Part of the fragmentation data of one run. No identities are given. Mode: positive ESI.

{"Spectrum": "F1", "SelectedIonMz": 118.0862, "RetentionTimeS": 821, "mz_values": [118.088,76.931], "intensity_values": [1.00,0.07]}

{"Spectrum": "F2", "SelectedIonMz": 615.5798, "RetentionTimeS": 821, "mz_values": [615.579,613.496,613.415,613.331,612.944,612.890,612.405,611.902,594.049,573.352,553.525,531.307,497.381,488.227,448.092,422.096,393.975,338.004,325.793,318.167,298.080,258.168,235.161,226.952,168.078,117.958,117.092,88.043], "intensity_values": [1.00,0.02,0.02,0.02,0.03,0.02,0.07,0.02,0.02,0.07,0.02,0.02,0.05,0.02,0.02,0.02,0.02,0.02,0.02,0.02,0.02,0.02,0.02,0.02,0.02,0.03,0.02,0.02]}

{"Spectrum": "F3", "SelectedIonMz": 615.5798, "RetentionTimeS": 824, "mz_values": [615.578,613.548,613.424,613.330,612.942,612.744,612.650,612.492,612.389,612.076,611.889,594.929,571.315,527.401,500.738,497.375,493.887,453.517,309.337,263.060,244.898,225.882,172.019,140.906,136.008,133.975,117.089,80.953], "intensity_values": [1.00,0.02,0.02,0.02,0.02,0.01,0.01,0.01,0.06,0.01,0.04,0.01,0.02,0.01,0.01,0.02,0.01,0.01,0.01,0.01,0.01,0.01,0.02,0.01,0.01,0.02,0.01,0.01]}

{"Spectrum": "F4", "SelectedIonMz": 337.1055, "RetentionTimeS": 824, "mz_values": [335.304,335.275,335.212,335.177,334.031,332.081,315.868,314.766,312.923,303.004,292.995,292.114,290.239,284.196,277.699,270.880,252.875,233.117,228.992,225.041,216.970,180.898,154.008,151.098,131.005,121.103,85.103,80.947], "intensity_values": [0.33,0.45,0.78,1.00,0.39,0.59,0.41,0.47,0.53,0.49,0.57,0.41,0.57,0.63,0.55,0.49,0.39,0.51,0.45,0.49,0.47,0.47,0.71,0.33,0.59,0.55,0.39,0.59]}

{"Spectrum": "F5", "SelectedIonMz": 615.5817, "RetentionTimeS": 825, "mz_values": [615.578,613.892,613.657,613.405,613.337,612.888,612.545,612.395,611.891,602.101,596.600,574.936,569.585,533.393,515.324,498.408,449.983,445.272,426.858,394.875,394.799,385.182,330.889,309.296,257.161,241.948,180.825,108.056], "intensity_values": [1.00,0.02,0.01,0.02,0.02,0.04,0.02,0.05,0.05,0.01,0.01,0.01,0.01,0.02,0.01,0.01,0.01,0.01,0.01,0.01,0.01,0.01,0.01,0.01,0.01,0.01,0.01,0.01]}

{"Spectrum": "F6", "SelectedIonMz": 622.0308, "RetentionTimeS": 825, "mz_values": [622.030,620.377,619.364,618.607,579.059,578.491,575.527,573.403,573.362,558.939,541.019,540.008,539.951,477.989,421.958,404.885,393.961,335.098,331.936,287.951,247.931,245.932,243.940,232.926,226.044,208.961,123.939,87.041], "intensity_values": [1.00,0.21,0.40,0.04,0.03,0.06,0.03,0.03,0.08,0.03,0.05,0.07,0.03,0.03,0.04,0.03,0.04,0.03,0.04,0.04,0.05,0.05,0.04,0.03,0.03,0.04,0.03,0.03]}

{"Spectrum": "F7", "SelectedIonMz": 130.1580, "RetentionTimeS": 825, "mz_values": [130.160,120.023,118.957,116.002,110.015,86.096], "intensity_values": [1.00,0.10,0.04,0.12,0.09,0.13]}

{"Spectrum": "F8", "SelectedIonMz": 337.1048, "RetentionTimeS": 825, "mz_values": [337.106,335.212,335.129,334.719,332.376,327.239,327.191,323.791,321.237,316.086,307.250,303.804,284.197,276.772,275.183,268.137,267.117,235.124,215.836,209.118,206.061,191.186,176.060,162.902,159.079,153.980,82.944,80.946], "intensity_values": [1.00,0.35,0.13,0.08,0.09,0.08,0.13,0.09,0.08,0.07,0.11,0.08,0.17,0.08,0.12,0.07,0.07,0.08,0.12,0.07,0.13,0.15,0.09,0.09,0.07,0.08,0.10,0.08]}

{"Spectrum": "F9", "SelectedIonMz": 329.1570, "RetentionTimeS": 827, "mz_values": [329.157,327.277,327.255,327.202,313.695,307.198,306.154,300.815,299.268,296.172,295.687,290.360,289.157,285.138,284.334,281.055,280.899,272.147,268.979,263.888,262.889,245.876,230.892,229.901,195.953,141.046,82.944,80.950], "intensity_values": [1.00,0.06,0.08,0.08,0.06,0.09,0.07,0.08,0.06,0.07,0.07,0.07,0.06,0.08,0.08,0.06,0.06,0.06,0.09,0.22,0.11,0.07,0.06,0.08,0.06,0.07,0.15,0.06]}

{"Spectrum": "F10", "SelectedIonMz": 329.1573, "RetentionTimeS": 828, "mz_values": [327.286,327.252,327.186,305.684,304.924,293.120,289.092,287.911,284.904,281.902,271.095,258.888,253.908,253.881,247.874,237.893,235.893,230.891,223.989,221.190,212.886,189.054,184.981,171.011,160.032,158.956,135.004,85.063], "intensity_values": [0.39,0.58,0.36,1.00,0.49,0.34,0.40,0.30,0.51,0.58,0.33,0.49,0.66,0.39,0.28,0.33,0.30,0.31,0.37,0.81,0.42,0.30,0.37,0.36,0.31,0.30,0.51,0.37]}

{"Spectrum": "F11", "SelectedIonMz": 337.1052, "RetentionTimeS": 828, "mz_values": [337.107,335.217,335.168,327.680,319.159,318.383,314.907,299.036,297.090,294.877,291.077,270.988,270.881,241.143,222.060,216.981,209.165,207.137,205.201,190.013,174.990,158.996,156.892,150.977,133.088,84.955,83.084,80.947], "intensity_values": [1.00,0.28,0.20,0.10,0.11,0.10,0.09,0.09,0.11,0.08,0.07,0.09,0.09,0.08,0.07,0.09,0.11,0.09,0.07,0.09,0.07,0.07,0.09,0.07,0.08,0.08,0.08,0.18]}

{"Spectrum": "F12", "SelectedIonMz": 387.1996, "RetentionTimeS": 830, "mz_values": [387.200,385.352,385.257,384.958,368.224,327.116,322.105,294.874,291.019,283.157,271.116,255.003,251.164,249.877,245.050,242.999,240.079,228.996,220.831,216.921,195.985,190.900,162.889,135.009,112.954,107.965,99.059,80.946], "intensity_values": [1.00,0.06,0.59,0.04,0.06,0.04,0.04,0.05,0.05,0.09,0.04,0.04,0.04,0.04,0.05,0.05,0.04,0.05,0.05,0.15,0.04,0.05,0.06,0.09,0.04,0.10,0.05,0.12]}

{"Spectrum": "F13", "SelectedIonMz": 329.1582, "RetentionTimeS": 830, "mz_values": [329.157,303.944,297.181,295.701,285.988,283.898,281.910,272.123,271.113,269.991,267.113,261.905,258.883,253.918,240.869,231.139,230.866,228.933,227.117,222.030,204.869,203.065,201.080,199.096,192.029,158.958,141.091,90.975], "intensity_values": [1.00,0.07,0.07,0.13,0.07,0.06,0.11,0.08,0.06,0.08,0.06,0.05,0.16,0.11,0.09,0.06,0.08,0.06,0.11,0.06,0.06,0.08,0.07,0.09,0.06,0.10,0.06,0.13]}

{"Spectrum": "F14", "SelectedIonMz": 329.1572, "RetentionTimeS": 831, "mz_values": [329.156,327.214,327.188,318.203,310.308,307.925,305.976,286.990,286.909,284.904,284.812,281.902,270.256,268.270,263.886,262.887,253.904,239.074,238.044,235.899,171.216,158.961,145.028,143.071,135.006,125.073,117.966,80.947], "intensity_values": [1.00,0.16,0.17,0.11,0.15,0.08,0.08,0.15,0.10,0.08,0.10,0.17,0.09,0.11,0.13,0.08,0.08,0.07,0.08,0.10,0.10,0.09,0.10,0.11,0.11,0.09,0.10,0.14]}

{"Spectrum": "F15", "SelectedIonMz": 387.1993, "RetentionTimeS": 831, "mz_values": [387.201,385.311,385.247,385.135,384.952,380.932,375.237,367.730,358.973,348.935,341.196,318.211,287.816,272.975,269.270,261.901,220.940,218.919,216.927,211.035,181.003,160.964,159.061,152.077,150.883,142.957,99.002,80.947], "intensity_values": [1.00,0.10,0.27,0.04,0.05,0.04,0.04,0.06,0.05,0.07,0.12,0.04,0.04,0.04,0.06,0.06,0.05,0.04,0.06,0.09,0.04,0.04,0.04,0.04,0.04,0.05,0.04,0.08]}

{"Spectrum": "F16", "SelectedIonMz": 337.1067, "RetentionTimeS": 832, "mz_values": [337.108,335.223,335.153,331.219,318.193,313.223,300.110,292.262,290.270,275.131,270.983,270.883,251.041,243.058,231.058,212.871,208.892,182.990,176.042,167.990,143.127,125.977,89.053,80.945], "intensity_values": [1.00,0.08,0.05,0.06,0.14,0.08,0.08,0.09,0.07,0.06,0.07,0.04,0.06,0.10,0.07,0.05,0.05,0.06,0.06,0.08,0.09,0.12,0.08,0.05]}

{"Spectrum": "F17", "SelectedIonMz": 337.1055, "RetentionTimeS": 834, "mz_values": [337.105,335.209,334.228,326.214,316.099,314.209,296.935,295.198,282.024,278.068,242.935,234.177,226.916,214.917,213.005,212.892,196.863,191.007,190.945,181.203,180.872,154.999,139.148,138.132,132.985,90.972,82.073,80.949], "intensity_values": [1.00,0.21,0.09,0.15,0.15,0.12,0.12,0.08,0.11,0.10,0.08,0.10,0.12,0.08,0.11,0.09,0.09,0.10,0.13,0.16,0.11,0.09,0.12,0.17,0.12,0.11,0.09,0.09]}

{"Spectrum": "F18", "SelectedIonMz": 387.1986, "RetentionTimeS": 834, "mz_values": [387.199,385.290,385.254,385.186,377.223,365.255,362.824,361.969,347.239,341.203,339.347,326.012,301.074,299.151,290.971,249.038,228.972,223.893,218.881,206.876,184.065,161.018,111.115,107.967,101.072,90.978,83.022,80.943], "intensity_values": [1.00,0.35,0.65,0.04,0.07,0.04,0.05,0.06,0.07,0.06,0.05,0.05,0.06,0.05,0.07,0.06,0.04,0.07,0.04,0.05,0.05,0.07,0.08,0.05,0.06,0.16,0.04,0.06]}

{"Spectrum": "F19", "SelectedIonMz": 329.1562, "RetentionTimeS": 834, "mz_values": [329.160,327.251,327.226,327.200,327.152,305.941,304.896,293.679,292.096,287.912,284.807,284.149,281.848,279.900,264.893,263.894,248.910,235.893,234.886,226.063,194.188,162.997,162.904,158.965,135.005,123.940,107.938,98.919], "intensity_values": [1.00,0.13,0.09,0.07,0.05,0.04,0.07,0.04,0.06,0.10,0.05,0.05,0.05,0.06,0.04,0.26,0.05,0.05,0.05,0.05,0.05,0.12,0.04,0.15,0.05,0.07,0.05,0.06]}

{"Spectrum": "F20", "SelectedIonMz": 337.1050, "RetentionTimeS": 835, "mz_values": [337.104,335.219,335.176,335.071,322.323,311.050,310.876,294.021,288.225,277.081,270.974,254.928,236.082,226.252,199.135,196.983,194.004,191.948,184.887,184.187,173.005,168.067,149.080,136.051,135.003,97.098,85.097,80.947], "intensity_values": [1.00,0.09,0.11,0.06,0.05,0.05,0.10,0.09,0.04,0.07,0.05,0.06,0.07,0.07,0.08,0.05,0.09,0.09,0.06,0.05,0.06,0.05,0.05,0.09,0.10,0.07,0.06,0.12]}

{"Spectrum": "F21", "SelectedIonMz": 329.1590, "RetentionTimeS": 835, "mz_values": [329.158,327.183,310.249,306.316,305.895,290.833,289.073,283.147,282.908,281.892,280.901,279.872,257.899,256.138,253.908,235.896,231.898,218.910,212.887,190.903,185.835,181.079,158.971,157.066,139.011,121.024,90.975,80.948], "intensity_values": [1.00,0.18,0.08,0.11,0.13,0.10,0.08,0.23,0.07,0.09,0.10,0.09,0.12,0.14,0.08,0.07,0.08,0.08,0.08,0.13,0.08,0.10,0.12,0.11,0.08,0.09,0.13,0.14]}

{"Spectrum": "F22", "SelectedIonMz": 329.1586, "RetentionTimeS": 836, "mz_values": [329.158,327.346,327.263,327.201,306.812,289.918,286.983,286.908,283.151,281.895,264.898,263.875,258.884,257.896,251.899,248.861,235.901,226.005,200.861,190.915,142.084,132.988,131.010,118.964,107.966,104.025,90.978,80.951], "intensity_values": [1.00,0.05,0.06,0.07,0.05,0.06,0.05,0.09,0.08,0.10,0.05,0.08,0.05,0.07,0.05,0.05,0.05,0.07,0.05,0.06,0.05,0.04,0.06,0.05,0.07,0.06,0.05,0.13]}

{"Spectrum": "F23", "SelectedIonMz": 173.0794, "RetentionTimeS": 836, "mz_values": [173.080,169.986,169.952,167.937,133.045,132.980,90.971], "intensity_values": [1.00,0.12,0.08,0.07,0.10,0.07,0.12]}

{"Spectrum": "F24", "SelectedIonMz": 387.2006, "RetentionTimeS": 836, "mz_values": [387.200,385.301,385.258,385.175,384.804,383.247,367.205,352.775,349.262,348.095,341.186,335.155,328.926,324.203,320.948,317.131,247.103,243.883,243.027,235.889,220.929,220.904,206.896,205.007,170.030,131.010,110.121,80.948], "intensity_values": [1.00,0.36,0.38,0.05,0.06,0.05,0.04,0.04,0.06,0.04,0.14,0.04,0.04,0.06,0.05,0.03,0.04,0.05,0.04,0.04,0.04,0.04,0.03,0.05,0.05,0.04,0.08,0.21]}

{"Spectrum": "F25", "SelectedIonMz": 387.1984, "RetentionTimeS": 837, "mz_values": [387.201,385.295,385.256,385.215,385.157,385.052,341.192,330.930,328.053,324.263,317.027,292.931,283.154,271.910,271.061,270.963,260.952,259.967,220.962,210.025,208.910,199.026,168.012,162.906,140.067,123.080,96.920,80.946], "intensity_values": [1.00,0.26,0.35,0.09,0.04,0.03,0.14,0.04,0.04,0.03,0.04,0.04,0.04,0.08,0.05,0.04,0.04,0.05,0.04,0.07,0.04,0.04,0.07,0.05,0.04,0.04,0.04,0.11]}

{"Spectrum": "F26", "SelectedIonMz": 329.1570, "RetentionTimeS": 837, "mz_values": [329.159,327.389,327.191,326.999,313.209,311.229,311.198,284.902,284.155,283.894,281.903,280.898,263.888,260.951,230.887,227.002,222.887,214.881,204.887,190.968,190.877,180.921,165.164,162.986,149.060,147.083,90.973,80.947], "intensity_values": [1.00,0.04,0.07,0.04,0.06,0.05,0.04,0.05,0.04,0.05,0.09,0.05,0.16,0.04,0.05,0.06,0.06,0.07,0.05,0.05,0.05,0.08,0.07,0.04,0.08,0.07,0.07,0.10]}

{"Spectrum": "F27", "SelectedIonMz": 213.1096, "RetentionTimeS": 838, "mz_values": [213.110,188.957,170.204,170.122,147.006,144.081,132.064,130.086,112.115,96.923], "intensity_values": [1.00,0.06,0.08,0.09,0.11,0.05,0.04,0.76,0.10,0.06]}

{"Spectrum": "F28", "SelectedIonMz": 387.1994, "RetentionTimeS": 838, "mz_values": [387.200,385.258,385.224,385.168,363.978,342.221,341.199,333.125,329.165,304.970,270.961,221.069,220.837,218.971,216.921,216.094,196.862,191.899,190.905,164.923,158.963,143.079,137.055,117.982,107.967,90.978,82.944,80.947], "intensity_values": [1.00,0.43,0.13,0.07,0.05,0.07,0.08,0.05,0.03,0.03,0.05,0.03,0.04,0.05,0.09,0.04,0.05,0.06,0.04,0.03,0.04,0.06,0.06,0.04,0.04,0.05,0.10,0.05]}

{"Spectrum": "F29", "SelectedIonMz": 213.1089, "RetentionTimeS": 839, "mz_values": [213.110,195.102,194.155,170.188,154.129,146.041,132.981,131.074,130.161,130.086,110.071,81.069,80.954], "intensity_values": [1.00,0.06,0.06,0.07,0.06,0.07,0.04,0.12,0.04,0.23,0.07,0.08,0.11]}

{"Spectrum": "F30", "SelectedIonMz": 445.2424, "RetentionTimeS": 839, "mz_values": [445.240,443.338,399.240,396.997,388.793,383.150,382.803,374.912,341.213,318.896,310.975,310.021,299.112,277.984,250.863,249.073,234.034,233.958,218.933,201.085,188.913,163.000,162.905,154.060,111.037,107.970,90.978,80.948], "intensity_values": [1.00,0.21,0.05,0.05,0.04,0.05,0.04,0.04,0.05,0.05,0.07,0.04,0.04,0.04,0.04,0.05,0.04,0.04,0.05,0.05,0.04,0.07,0.05,0.06,0.04,0.06,0.05,0.07]}

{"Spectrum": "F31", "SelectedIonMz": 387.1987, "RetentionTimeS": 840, "mz_values": [387.201,385.259,385.137,384.259,361.826,344.164,341.197,339.170,325.974,284.294,273.031,259.978,250.969,245.153,222.958,220.934,216.921,206.896,190.902,184.888,174.062,164.919,163.142,135.966,132.985,83.086,82.946,80.946], "intensity_values": [1.00,0.23,0.04,0.04,0.05,0.03,0.09,0.03,0.03,0.03,0.05,0.03,0.04,0.04,0.04,0.03,0.09,0.04,0.03,0.04,0.04,0.03,0.03,0.04,0.04,0.05,0.05,0.07]}

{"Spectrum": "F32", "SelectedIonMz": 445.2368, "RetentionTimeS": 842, "mz_values": [445.239,443.328,443.267,443.223,407.339,402.151,400.733,400.238,399.236,366.951,331.051,315.168,311.147,286.812,227.945,220.142,206.895,200.850,186.975,183.891,163.918,162.013,158.963,138.904,135.005,107.968,90.983,80.948], "intensity_values": [1.00,0.18,0.12,0.04,0.04,0.04,0.07,0.04,0.06,0.05,0.04,0.04,0.04,0.04,0.03,0.03,0.04,0.04,0.06,0.04,0.04,0.05,0.04,0.07,0.04,0.04,0.04,0.06]}

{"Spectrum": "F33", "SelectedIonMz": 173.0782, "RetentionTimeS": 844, "mz_values": [173.080,169.992,151.937,150.980,133.932,130.058,113.029,112.112], "intensity_values": [1.00,0.05,0.14,0.12,0.07,0.06,0.07,0.08]}

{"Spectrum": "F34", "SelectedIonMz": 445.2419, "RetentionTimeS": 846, "mz_values": [445.243,443.450,443.335,443.302,443.271,442.308,442.164,422.829,404.166,396.826,388.240,385.176,375.130,320.872,308.879,300.995,280.789,279.198,279.062,243.845,242.105,216.921,209.015,135.970,96.924,90.973,82.946,80.947], "intensity_values": [1.00,0.04,0.19,0.16,0.05,0.04,0.04,0.05,0.05,0.06,0.04,0.05,0.04,0.05,0.03,0.04,0.06,0.04,0.04,0.04,0.04,0.05,0.05,0.05,0.04,0.04,0.10,0.09]}

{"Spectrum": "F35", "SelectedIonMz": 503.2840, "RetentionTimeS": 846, "mz_values": [503.283,501.333,501.187,500.411,500.377,480.815,479.953,457.273,421.136,387.060,357.231,357.190,320.865,310.299,309.258,307.111,304.976,304.003,284.812,268.951,223.849,216.921,203.171,181.861,165.925,147.001,132.992,131.086], "intensity_values": [1.00,0.15,0.03,0.05,0.02,0.03,0.03,0.05,0.04,0.03,0.03,0.02,0.03,0.02,0.03,0.03,0.02,0.04,0.02,0.03,0.02,0.05,0.03,0.03,0.03,0.04,0.04,0.04]}

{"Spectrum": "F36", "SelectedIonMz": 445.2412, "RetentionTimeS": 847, "mz_values": [445.238,443.387,443.326,443.163,420.081,402.993,401.842,401.063,399.236,397.117,387.204,385.258,382.965,352.796,278.241,276.860,275.208,275.049,259.951,233.916,208.892,203.996,183.060,107.962,96.920,90.976,82.947,80.950], "intensity_values": [1.00,0.05,0.33,0.04,0.04,0.05,0.05,0.05,0.15,0.05,0.05,0.06,0.04,0.05,0.05,0.05,0.04,0.06,0.07,0.06,0.04,0.04,0.05,0.05,0.04,0.14,0.05,0.16]}

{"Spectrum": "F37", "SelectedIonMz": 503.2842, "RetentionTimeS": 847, "mz_values": [503.281,501.382,501.321,490.835,460.760,457.277,440.278,420.966,365.101,354.688,340.768,338.885,320.996,320.873,275.047,270.922,250.932,242.895,242.110,237.076,234.093,229.948,225.112,181.030,148.936,132.993,116.925,90.977], "intensity_values": [1.00,0.05,0.21,0.04,0.04,0.11,0.04,0.04,0.04,0.04,0.05,0.04,0.04,0.04,0.04,0.04,0.06,0.04,0.04,0.06,0.05,0.04,0.04,0.04,0.04,0.04,0.04,0.04]}

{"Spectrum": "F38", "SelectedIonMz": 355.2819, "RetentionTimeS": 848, "mz_values": [355.287,353.250,353.152,339.218,334.107,309.080,306.861,293.131,289.828,288.100,269.094,245.041,232.058,226.946,218.921,218.866,217.029,216.920,200.994,196.866,190.900,179.978,176.036,175.032,174.183,163.135,135.005,80.949], "intensity_values": [1.00,0.07,0.11,0.07,0.06,0.07,0.05,0.07,0.05,0.06,0.09,0.05,0.05,0.27,0.05,0.07,0.05,0.05,0.07,0.03,0.04,0.06,0.08,0.11,0.08,0.05,0.07,0.15]}

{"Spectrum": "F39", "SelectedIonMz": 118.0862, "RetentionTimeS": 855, "mz_values": [118.085,112.092], "intensity_values": [1.00,0.15]}

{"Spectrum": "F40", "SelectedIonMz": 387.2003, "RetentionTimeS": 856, "mz_values": [387.198,385.291,385.253,385.198,385.156,384.754,360.780,333.154,330.935,304.952,299.180,286.819,260.933,251.087,225.041,218.917,216.925,207.111,198.861,164.931,155.049,146.025,132.985,121.024,107.968,85.072,82.943,80.947], "intensity_values": [1.00,0.31,0.77,0.04,0.09,0.07,0.04,0.03,0.05,0.04,0.08,0.06,0.05,0.04,0.04,0.10,0.03,0.05,0.06,0.07,0.07,0.05,0.04,0.06,0.08,0.08,0.04,0.05]}

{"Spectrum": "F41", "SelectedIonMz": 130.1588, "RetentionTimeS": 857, "mz_values": [130.158,127.013,120.096,119.968,119.948,118.968,106.007,101.010,98.953,93.002], "intensity_values": [1.00,0.15,0.08,0.04,0.09,0.08,0.10,0.09,0.07,0.08]}

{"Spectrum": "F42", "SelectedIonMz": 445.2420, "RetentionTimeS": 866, "mz_values": [445.242,443.334,443.202,438.944,431.375,417.089,403.151,399.232,398.915,387.189,369.121,360.117,341.203,308.902,276.804,255.070,249.012,231.004,218.920,216.924,208.898,191.024,176.105,160.964,158.962,158.018,135.007,80.948], "intensity_values": [1.00,0.15,0.03,0.03,0.03,0.04,0.04,0.09,0.03,0.03,0.04,0.06,0.05,0.06,0.03,0.04,0.05,0.04,0.08,0.03,0.04,0.04,0.03,0.03,0.05,0.03,0.04,0.05]}

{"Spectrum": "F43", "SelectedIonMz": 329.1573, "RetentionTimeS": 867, "mz_values": [329.157,327.379,327.267,327.196,295.188,288.928,287.105,283.148,280.908,271.195,269.083,263.888,253.903,247.092,245.053,233.077,230.878,230.841,223.939,214.219,197.035,174.023,173.968,159.975,158.965,140.973,123.114,90.974], "intensity_values": [1.00,0.11,0.12,0.15,0.07,0.08,0.06,0.12,0.06,0.12,0.06,0.08,0.07,0.09,0.07,0.09,0.07,0.08,0.13,0.07,0.07,0.10,0.06,0.06,0.08,0.07,0.09,0.28]}

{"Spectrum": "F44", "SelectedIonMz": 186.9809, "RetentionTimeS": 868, "mz_values": [184.122,181.974,181.029,180.980,171.086,164.966,163.963,145.953,129.969,127.969,126.964,119.973,118.969,116.950,115.967,104.948], "intensity_values": [0.12,0.48,0.14,0.09,0.05,0.10,1.00,0.39,0.14,0.05,0.08,0.13,0.23,0.20,0.09,0.08]}

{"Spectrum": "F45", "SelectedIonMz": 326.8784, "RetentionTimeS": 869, "mz_values": [325.295,325.269,305.921,286.986,284.911,281.904,279.911,278.865,261.900,254.111,249.061,239.957,230.052,228.894,220.909,216.030,208.918,203.886,190.967,190.900,185.131,160.971,140.958,135.959,125.979,106.950,98.917,90.984], "intensity_values": [0.50,0.69,0.39,0.81,0.38,0.88,1.00,0.53,0.88,0.39,0.41,0.38,0.39,0.80,0.48,0.41,0.50,0.50,0.42,0.52,0.44,0.41,0.38,0.47,0.39,1.00,0.42,0.64]}

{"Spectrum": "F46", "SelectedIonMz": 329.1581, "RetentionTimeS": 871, "mz_values": [329.158,327.334,327.254,327.208,315.268,304.900,288.870,283.151,281.841,279.225,268.956,265.880,259.946,248.865,243.965,240.876,240.271,230.012,229.075,220.905,208.919,159.965,158.966,158.021,133.088,107.963,90.978,80.947], "intensity_values": [1.00,0.05,0.13,0.17,0.07,0.05,0.05,0.09,0.05,0.06,0.05,0.05,0.05,0.06,0.05,0.07,0.05,0.05,0.06,0.04,0.10,0.08,0.04,0.08,0.05,0.13,0.06,0.12]}

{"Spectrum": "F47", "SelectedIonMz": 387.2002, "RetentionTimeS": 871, "mz_values": [387.204,385.291,385.261,384.389,368.127,365.250,365.085,343.772,342.765,332.804,317.065,316.914,283.147,260.948,248.947,226.049,224.967,222.921,222.880,220.934,216.918,191.931,184.982,177.053,162.905,153.054,135.004,90.978], "intensity_values": [1.00,0.71,0.89,0.11,0.13,0.14,0.13,0.09,0.12,0.12,0.09,0.12,0.11,0.08,0.14,0.09,0.10,0.10,0.12,0.24,0.21,0.16,0.08,0.13,0.09,0.10,0.21,0.18]}

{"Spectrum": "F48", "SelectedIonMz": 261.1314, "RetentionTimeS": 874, "mz_values": [261.132,259.200,253.022,243.123,242.145,233.954,227.088,215.125,198.993,188.076,175.043,172.126,165.099,161.097,144.981,136.886,119.080,80.948], "intensity_values": [1.00,0.05,0.07,0.06,0.09,0.05,0.07,0.07,0.07,0.05,0.06,0.04,0.06,0.05,0.08,0.13,0.07,0.08]}

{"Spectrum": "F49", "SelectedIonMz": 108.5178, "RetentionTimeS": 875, "mz_values": [98.950,86.005], "intensity_values": [0.55,1.00]}

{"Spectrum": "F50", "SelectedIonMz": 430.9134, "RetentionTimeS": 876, "mz_values": [429.278,429.112,407.294,400.938,389.788,388.779,366.083,362.930,362.869,341.361,335.123,300.988,294.942,262.903,252.869,229.011,226.952,208.892,190.971,185.890,185.045,184.888,163.000,159.958,158.962,123.007,90.977,80.948], "intensity_values": [0.12,0.03,0.03,0.04,0.03,0.04,0.04,0.08,0.03,0.04,0.05,0.04,0.04,0.03,0.04,0.05,1.00,0.03,0.07,0.04,0.05,0.05,0.04,0.04,0.37,0.03,0.12,0.04]}

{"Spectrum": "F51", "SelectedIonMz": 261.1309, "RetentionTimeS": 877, "mz_values": [261.133,259.184,219.172,219.135,218.172,204.010,179.111,176.144,164.072,121.841,119.078,115.051,90.975], "intensity_values": [1.00,0.10,0.14,0.21,0.23,0.09,0.17,0.17,0.13,0.25,0.16,0.24,0.25]}

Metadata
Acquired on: maXis
Study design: Metabolomics of a mouse model of autism induced by maternal immune stimulation (poly I:C) in pregnant mice, with offspring or dams carrying or not Streptococcus colonization. Many tissues and biofluids (feces, brain, liver, placenta, intestine, serum, urine) were sampled.
Run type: blank
Title: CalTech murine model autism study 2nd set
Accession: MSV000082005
